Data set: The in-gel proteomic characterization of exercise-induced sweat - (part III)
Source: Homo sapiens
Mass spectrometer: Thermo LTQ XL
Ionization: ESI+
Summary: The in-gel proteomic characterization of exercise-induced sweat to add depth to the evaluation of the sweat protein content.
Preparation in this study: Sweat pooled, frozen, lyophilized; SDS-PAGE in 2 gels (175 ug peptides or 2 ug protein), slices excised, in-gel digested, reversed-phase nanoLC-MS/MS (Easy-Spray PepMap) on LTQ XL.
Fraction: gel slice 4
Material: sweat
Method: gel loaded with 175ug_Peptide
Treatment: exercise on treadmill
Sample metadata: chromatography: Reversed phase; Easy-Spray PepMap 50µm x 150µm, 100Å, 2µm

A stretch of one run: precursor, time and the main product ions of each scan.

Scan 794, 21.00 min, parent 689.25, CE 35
- HIGH: 575.25 629.13
- MID: 515.34 553.15 594.81 652.64 653.32 670.66 671.54
- LOW: 560.68 569.24 591.18 592.67 595.83 643.16 644.73 645.68 650.78 651.42 654.27 657.27 668.77

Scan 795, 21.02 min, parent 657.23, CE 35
- HIGH: 366.15 542.81 561.43 562.86 597.17 620.60 638.40 639.01 639.70
- MID: 203.98 274.12 520.78 537.40 559.34 560.23 563.87 612.27 613.29 621.36 637.25 640.44 647.49

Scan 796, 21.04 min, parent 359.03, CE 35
- HIGH: 340.84
- MID: 341.82 358.71
- LOW: 175.17 244.32 264.88 269.30 270.07 270.96 314.31 315.08 317.94 322.82 324.10 327.02 331.14 338.70 349.69

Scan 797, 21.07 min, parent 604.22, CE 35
- HIGH: 489.99 508.21 543.37 544.32 568.18 585.68 586.66
- MID: 258.18 389.23 507.47 509.66 510.80 524.22 531.25 550.24 559.82 560.95 567.52 583.60 584.84 594.24 595.08

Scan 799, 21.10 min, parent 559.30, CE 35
- HIGH: 499.30
- MID: 428.28 440.20 479.22 498.70 517.31 539.18 541.17 542.12
- LOW: 219.08 444.99 465.06 482.36 500.29 520.98 522.60 524.39 540.43

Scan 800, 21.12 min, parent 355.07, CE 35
- HIGH: 267.02 337.06
- MID: 284.32 285.02 336.31 338.90 355.03
- LOW: 241.07 260.71 268.91 270.09 283.19 295.01 308.98 310.02 311.09 313.99 316.94 326.92 334.74

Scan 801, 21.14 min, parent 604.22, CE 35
- HIGH: 508.04 543.58 544.29 568.32 585.23 585.95 587.01
- MID: 258.18 276.13 389.24 489.82 509.98 511.02 524.25 549.80 559.88 567.07 576.83 583.34 584.31 594.60 595.66

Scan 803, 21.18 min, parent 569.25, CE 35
- HIGH: 508.61 509.27 550.64 551.42
- MID: 533.05
- LOW: 328.07 432.79 454.85 474.86 475.87 525.04 525.79 531.03 549.02 552.49 560.40 568.89

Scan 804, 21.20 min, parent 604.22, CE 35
- HIGH: 508.11 544.17 567.54 568.30 585.69 586.61
- MID: 422.54 489.89 509.64 510.65 518.05 543.17 549.64 550.42 557.85 559.32 559.96 561.15 566.47 583.59 584.51 595.03

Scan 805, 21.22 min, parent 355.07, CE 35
- HIGH: 266.97 337.02
- MID: 285.09 336.37 337.96 339.03 354.76
- LOW: 226.03 261.06 270.03 284.30 294.06 309.10 311.03 313.08 326.94 334.92 346.35

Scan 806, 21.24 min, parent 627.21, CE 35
- HIGH: 590.53 591.47 608.13 609.04
- MID: 498.33 499.35 512.85 532.89 566.19 567.14 580.87 582.27 583.38 585.59 588.54 589.27 606.26 607.01 610.09 611.50 617.47 618.39

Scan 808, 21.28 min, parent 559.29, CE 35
- HIGH: 499.32
- MID: 440.26 464.83 479.27 517.31 541.16 542.14
- LOW: 219.15 258.29 303.27 428.36 444.75 465.84 481.36 482.24 521.07 522.33 523.45 524.37 539.23 540.36 549.98

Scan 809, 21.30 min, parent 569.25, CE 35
- HIGH: 509.17 551.12
- MID: 454.87 525.22 550.39 551.92
- LOW: 328.04 474.73 532.91 549.19 560.17

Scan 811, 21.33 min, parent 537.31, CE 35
- HIGH: 477.35 519.34
- MID: 381.36 476.73 518.66 520.27
- LOW: 282.10 380.75 406.25 442.94

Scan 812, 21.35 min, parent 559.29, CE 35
- HIGH: 499.24
- MID: 440.20 479.35 517.41 521.19 539.27 540.74 541.50
- LOW: 219.02 302.96 318.27 428.24 444.74 464.99 482.24 500.25 516.70 522.76 524.18 542.30 549.73

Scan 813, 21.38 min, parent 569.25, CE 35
- HIGH: 509.22 551.01
- MID: 454.72 525.29 550.21 551.97
- LOW: 328.12 475.91 491.55 507.73 524.63 531.11 532.95 549.07

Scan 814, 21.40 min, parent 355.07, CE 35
- HIGH: 266.94 336.91
- MID: 260.90 284.81 338.02 339.09 354.72
- LOW: 269.04 294.99 309.04 310.98 312.30 313.78 326.52 335.06 345.72

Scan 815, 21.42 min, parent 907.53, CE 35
- HIGH: 761.38 779.54 792.64 870.88 887.14 888.69 889.56 890.58
- MID: 357.20 630.47 631.26 648.26 733.21 743.45 770.65 771.68 793.49 842.56 844.52 863.34 871.91 876.24

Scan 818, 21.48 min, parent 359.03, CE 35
- HIGH: 340.96
- MID: 175.14 340.23 341.93 358.72
- LOW: 265.00 268.25 269.22 270.18 271.09 278.94 285.08 296.24 313.44 314.64 317.93 323.12 324.34 326.93 330.58 338.98

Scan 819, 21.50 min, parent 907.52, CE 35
- HIGH: 743.69 761.45 779.38 792.85 870.71 888.49 889.27 890.03
- MID: 616.41 648.35 744.61 793.72 812.79 847.71 860.69 863.21 871.46 872.15 877.40 887.46 890.63 898.43

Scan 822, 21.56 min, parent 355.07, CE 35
- HIGH: 266.95 337.03
- MID: 284.88 336.43 338.00
- LOW: 260.96 283.05 309.16 310.90 312.11 318.86 327.10 334.87 339.04 354.83

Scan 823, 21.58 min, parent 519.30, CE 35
- HIGH: 477.30 500.25 501.08 502.04
- MID: 405.02 424.81 425.90 442.62 458.86 475.31 482.44 483.17 491.27 498.97 509.57
- LOW: 446.77 447.56 457.30 465.86 474.33 488.67 489.34

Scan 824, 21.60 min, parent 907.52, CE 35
- HIGH: 761.35 779.43 792.75 870.99 888.85 889.69 890.66
- MID: 648.38 733.48 744.28 770.70 771.81 793.82 812.70 829.05 847.05 848.04 853.13 860.50 862.97 880.23 887.13

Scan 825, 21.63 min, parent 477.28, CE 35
- HIGH: 458.94 460.10
- MID: 236.15 247.18 335.28 347.27 363.16 382.90 383.84 406.23 432.66 440.87 442.30 456.93 461.37 467.79
- LOW: 264.14 362.40 364.14 417.21 420.39 433.94

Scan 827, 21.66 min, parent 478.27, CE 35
- HIGH: 236.06 406.17 442.16 459.35 460.01 460.97
- MID: 247.09 335.26 347.27 364.03 383.83 384.92 407.19 415.91 432.01 433.18 434.09 435.10 436.58 443.17 448.35 469.16

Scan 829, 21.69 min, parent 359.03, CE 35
- HIGH: 340.96
- MID: 315.01 322.94 338.98 340.33 341.95 358.66
- LOW: 130.25 175.18 264.87 268.95 269.88 278.91 299.26 312.84 314.13 315.88 322.13 323.77 327.05

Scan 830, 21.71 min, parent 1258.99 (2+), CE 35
- HIGH: 1096.88 1177.91 1185.82 1223.88 1240.19 1341.15 1341.84
- MID: 772.93 853.15 861.89 862.59 921.69 1015.80 1090.66 1144.71 1211.87 1223.13 1228.91 1241.09 1485.97 1503.36 1704.37

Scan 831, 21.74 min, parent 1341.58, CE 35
- HIGH: 1097.54 1121.33 1221.53 1250.27 1323.75 1324.87
- MID: 420.40 606.40 848.41 853.90 935.38 1016.68 1104.51 1120.33 1137.35 1138.57 1139.76 1170.46 1179.19 1259.72 1268.90 1306.69

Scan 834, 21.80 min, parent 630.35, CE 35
- HIGH: 611.93 613.24
- MID: 513.42 514.31 515.86 535.80 536.82 570.34 585.17 585.87 589.23 592.21 593.78 594.46 609.94 611.20 620.95
- LOW: 386.37 588.08 599.40 600.24 614.11

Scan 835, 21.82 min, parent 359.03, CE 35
- HIGH: 340.84
- MID: 314.97 338.94 342.03 358.88
- LOW: 175.15 264.91 269.03 270.12 270.92 298.02 313.08 314.14 315.89 317.45 318.10 322.97 323.79 327.24 328.74 330.12 331.07

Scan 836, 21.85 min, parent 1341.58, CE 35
- HIGH: 1121.62 1221.56 1323.65 1324.75
- MID: 606.43 728.67 848.44 1086.39 1104.23 1120.92 1137.70 1138.53 1178.39 1204.59 1232.65 1245.31 1250.33 1251.10 1259.62 1305.61 1306.64 1322.72

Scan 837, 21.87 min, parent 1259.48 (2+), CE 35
- HIGH: 934.93 1016.00 1178.16 1341.56
- MID: 772.69 1014.29 1019.98 1096.64 1097.38 1176.28 1179.43 1186.05 1209.98 1221.68 1234.47 1238.53 1240.23 1241.12 1306.62 1342.58 1387.22 1503.81

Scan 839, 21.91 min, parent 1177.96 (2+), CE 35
- HIGH: 935.10 1015.79 1096.85 1341.61 1342.69
- MID: 528.14 671.39 772.78 852.16 853.77 1014.27 1016.53 1097.48 1138.52 1159.91 1305.66 1503.69
- LOW: 1141.85 1160.87 1323.82 1467.64 1665.61

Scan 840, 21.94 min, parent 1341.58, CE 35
- HIGH: 848.47 1121.54 1221.66 1323.72 1324.69
- MID: 606.42 947.34 1016.57 1104.35 1120.48 1137.57 1138.70 1204.77 1220.98 1250.57 1305.37 1306.60 1323.05
- LOW: 486.40 850.49 1233.69 1259.42

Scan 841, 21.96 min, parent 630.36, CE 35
- HIGH: 611.90 613.23
- MID: 386.31 514.43 515.83 516.78 535.76 536.76 566.64 570.36 586.02 591.52 593.60 594.40 595.38 596.53 609.98 610.98 620.78
- LOW: 583.95 588.16 592.43

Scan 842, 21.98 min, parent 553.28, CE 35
- HIGH: 493.25 534.95 536.11
- MID: 422.22 425.32 438.38 458.85 509.32 511.26 516.95 518.37 533.30 534.22
- LOW: 439.01 459.86 494.21 506.89 508.12 510.15 522.70 532.55 543.60

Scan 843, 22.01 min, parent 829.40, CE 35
- HIGH: 555.33 603.46 714.79 810.72 811.50 812.54
- MID: 424.15 442.21 572.12 589.36 696.92 715.57 734.20 735.12 769.68 782.64 790.85 791.85 792.94 793.70 794.64 809.26

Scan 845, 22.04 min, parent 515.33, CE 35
- HIGH: 175.08 242.05 257.19 341.15 480.32 481.31 497.21 498.35
- MID: 158.11 207.96 214.15 225.17 271.20 274.15 325.28 367.32 368.26 385.16 420.27 463.37 479.09 496.28

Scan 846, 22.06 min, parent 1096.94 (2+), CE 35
- HIGH: 1015.85 1341.57
- MID: 671.50 853.87 934.75 1060.42 1078.50 1305.49 1323.45 1467.36 1503.55
- LOW: 528.18 570.09 772.88 793.41 852.22 925.92 982.22 1006.85 1058.35 1138.71 1342.25

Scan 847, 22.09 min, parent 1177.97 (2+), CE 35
- HIGH: 1096.91 1341.56
- MID: 763.91 852.30 853.85 934.86 976.97 1006.95 1015.89 1063.10 1132.05 1138.94 1159.39 1305.61 1503.76
- LOW: 1014.28 1118.88 1128.60 1140.64 1160.55 1375.03 1467.49

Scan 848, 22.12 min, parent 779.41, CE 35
- HIGH: 338.10 664.76 760.77 761.50 762.53
- MID: 642.83 665.96 682.69 705.72 714.40 715.89 719.11 732.60 735.51 737.44 742.81 743.71 749.20 751.69 758.49 759.82 769.60

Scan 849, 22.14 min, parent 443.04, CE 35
- HIGH: 265.99 424.34 425.07 426.10
- MID: 200.06 264.98 307.08 315.08 323.07 329.12 335.97 348.93 350.02 358.92 397.16 399.04 400.09 406.87 414.93 422.75 432.74 442.84

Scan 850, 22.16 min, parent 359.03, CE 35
- HIGH: 340.96
- MID: 338.82 340.21 341.92 358.82
- LOW: 264.97 269.01 270.05 271.07 278.80 312.99 314.92 318.07 323.02 324.01 327.01 330.43 331.04 350.50

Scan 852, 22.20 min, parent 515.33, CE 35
- HIGH: 175.06 242.03 257.08 480.37 481.36 496.58 497.31 498.30
- MID: 158.11 225.14 271.20 274.29 324.33 341.25 367.20 368.24 382.27 402.36 421.12 463.41 473.32 479.07

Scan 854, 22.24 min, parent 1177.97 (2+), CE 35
- HIGH: 1015.79 1097.07 1341.59 1342.70
- MID: 690.09 772.85 852.21 854.24 935.11 1006.85 1014.24 1016.41 1138.59 1159.90 1305.52 1323.57 1503.54
- LOW: 528.10 1087.88 1145.62 1306.58 1665.87

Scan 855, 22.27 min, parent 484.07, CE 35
- HIGH: 323.12 393.11 465.19 465.95 467.08
- MID: 232.03 234.08 273.01 307.15 334.13 368.06 370.09 374.96 377.18 389.75 425.04 439.72 440.81 448.07 463.92 474.15 475.06

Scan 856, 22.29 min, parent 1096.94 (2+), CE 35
- HIGH: 934.91 1015.86 1341.66 1342.61
- MID: 366.11 671.48 845.13 853.46 854.28 935.54 983.17 1016.53 1051.28 1069.86 1078.56 1079.48 1305.64 1323.51 1503.67
- LOW: 527.92 924.01 1063.20

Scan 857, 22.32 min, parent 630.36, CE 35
- HIGH: 611.91 613.27
- MID: 514.42 515.62 516.22 535.77 536.91 583.95 585.15 586.08 592.24 593.77 594.85 609.79 611.05 621.46
- LOW: 370.99 386.17 484.45 517.04 570.22 588.68

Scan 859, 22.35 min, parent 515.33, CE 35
- HIGH: 175.11 242.09 257.16 341.20 480.31 481.31 496.86 497.63 498.41
- MID: 158.14 214.06 225.12 271.16 274.26 367.22 368.14 382.34 385.28 420.93 470.63 479.02 496.13

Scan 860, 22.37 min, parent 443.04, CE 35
- HIGH: 200.01 265.97 424.20 424.95 426.00
- MID: 231.96 264.94 306.97 323.25 336.05 348.82 384.17 397.02 398.20 400.04 406.82 422.94 426.96 433.55 442.76
- LOW: 156.13 322.65

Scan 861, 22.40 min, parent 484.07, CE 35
- HIGH: 322.93 392.99 465.84 467.13
- MID: 184.03 200.08 231.95 264.89 273.14 276.14 287.92 302.05 304.08 307.07 334.04 368.13 375.17 377.20 389.96 425.09 464.15 483.74

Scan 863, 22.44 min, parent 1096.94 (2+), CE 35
- HIGH: 1016.07 1078.50 1341.65
- MID: 528.23 671.40 772.82 853.75 934.77 963.29 982.01 1015.39 1043.10 1050.69 1053.97 1059.76 1060.60 1061.61 1074.68 1079.59 1138.88 1305.60 1503.74

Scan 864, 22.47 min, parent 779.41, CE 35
- HIGH: 338.27 743.10 760.41 761.10 762.11
- MID: 643.46 664.40 665.09 665.79 682.77 683.96 685.72 718.35 719.34 732.78 733.76 735.08 740.51 744.31 748.85 758.64 769.24

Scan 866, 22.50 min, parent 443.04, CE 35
- HIGH: 200.01 264.94 266.03 424.22 424.97 425.99
- MID: 155.84 232.02 323.03 336.25 348.87 349.84 383.97 397.05 398.21 399.12 406.19 407.01 423.05 443.06
- LOW: 324.22 351.88

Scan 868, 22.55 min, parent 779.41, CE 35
- HIGH: 338.31 664.82 742.98 760.45 761.26 762.37
- MID: 432.25 643.58 665.95 682.68 684.79 685.69 714.52 719.21 732.45 735.47 740.92 742.15 744.18 758.38 759.33 769.65

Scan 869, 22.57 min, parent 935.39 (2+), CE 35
- HIGH: 671.54 820.97 853.92 916.81 917.64 1341.62 1342.59
- MID: 528.18 644.45 773.10 799.07 820.29 876.66 888.58 891.19 898.47 899.32 914.76 915.77 918.57 1305.52 1323.45

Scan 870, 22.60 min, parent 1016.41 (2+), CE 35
- HIGH: 901.59 934.84 997.61 998.41 1341.66 1342.73
- MID: 671.54 672.29 772.92 773.54 853.88 880.02 935.54 954.37 955.71 956.48 963.25 972.24 980.39 995.90 999.42 1503.85

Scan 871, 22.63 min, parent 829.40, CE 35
- HIGH: 442.16 555.23 714.78 792.68 810.62 811.50 812.35
- MID: 424.20 603.52 692.85 715.76 721.90 735.73 768.77 774.44 782.91 790.77 793.83 794.86 798.78 808.93 819.86

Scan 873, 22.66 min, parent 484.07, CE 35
- HIGH: 323.16 377.09 393.10 465.34 466.10 467.08
- MID: 184.11 200.09 232.07 258.01 272.96 276.06 288.15 306.95 368.07 375.04 389.89 390.96 425.17 439.83 447.58 483.71

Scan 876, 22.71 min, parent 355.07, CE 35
- HIGH: 266.95 336.84
- MID: 284.22 284.95 337.94 339.04
- LOW: 260.89 292.88 309.03 310.15 311.03 311.96 319.07 327.01 354.89

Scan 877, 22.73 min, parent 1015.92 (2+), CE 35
- HIGH: 979.18 997.40 998.46 1341.52
- MID: 671.74 775.07 897.64 900.92 901.83 928.36 937.47 951.28 963.18 969.56 970.75 977.16 981.93 986.78 988.20 995.49 999.50 1342.13

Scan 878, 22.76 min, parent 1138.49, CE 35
- HIGH: 1119.85 1120.56 1121.60
- MID: 645.36 803.17 848.45 849.79 888.81 982.78 991.49 1018.80 1023.56 1056.80 1067.61 1092.61 1093.51 1094.48 1101.59 1103.57 1104.75 1111.28 1117.66

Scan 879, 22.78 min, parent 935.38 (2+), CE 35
- HIGH: 820.56 854.34 898.79 916.69 917.53 1341.58 1342.80
- MID: 671.39 773.04 798.96 821.75 838.41 853.51 856.77 871.64 875.65 888.67 891.13 897.20 914.66 916.01 918.28
